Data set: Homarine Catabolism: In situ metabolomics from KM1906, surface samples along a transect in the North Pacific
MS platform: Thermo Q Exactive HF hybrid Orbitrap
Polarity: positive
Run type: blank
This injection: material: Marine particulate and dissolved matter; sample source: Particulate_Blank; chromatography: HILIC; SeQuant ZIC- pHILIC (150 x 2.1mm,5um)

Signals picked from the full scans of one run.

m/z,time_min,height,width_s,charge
571.249,2.30,5.5e4,7,-
316.176,2.30,5.4e4,3,-
174.113,2.30,4.9e4,17,-
98.061,2.30,4.5e4,6,-
199.097,2.30,4.4e4,28,-
280.155,2.30,4.3e4,6,-
187.144,2.30,4.0e4,4,-
364.233,2.30,3.8e4,7,-
348.202,2.30,3.6e4,11,-
144.102,2.30,3.4e4,23,-
212.128,2.30,3.3e4,5,-
278.139,2.30,3.2e4,4,-
272.150,2.30,3.1e4,33,-
214.144,2.30,3.1e4,9,-
258.279,2.30,2.9e4,6,-
147.055,2.30,2.8e4,12,-
323.147,2.30,2.6e4,9,-
202.144,2.31,1.4e5,5,-
197.123,2.31,1.1e5,18,-
166.087,2.31,1.0e5,5,-
277.149,2.31,1.0e5,5,-
196.155,2.31,1.0e5,4,-
340.190,2.31,9.8e4,5,-
198.113,2.31,9.1e4,15,-
328.165,2.31,9.1e4,4,-
318.191,2.31,8.9e4,39,-
179.112,2.31,8.7e4,5,-
132.066,2.31,8.3e4,4,-
110.060,2.31,7.8e4,7,-
282.170,2.31,7.4e4,20,1
217.107,2.31,7.2e4,6,-
97.065,2.31,6.9e4,26,-
152.107,2.31,6.3e4,18,-
93.070,2.31,6.3e4,29,-
346.175,2.31,6.2e4,6,-
348.238,2.31,6.2e4,5,-
127.076,2.31,6.1e4,23,-
319.126,2.31,6.0e4,4,-
120.081,2.31,5.9e4,12,-
109.065,2.31,5.9e4,44,-
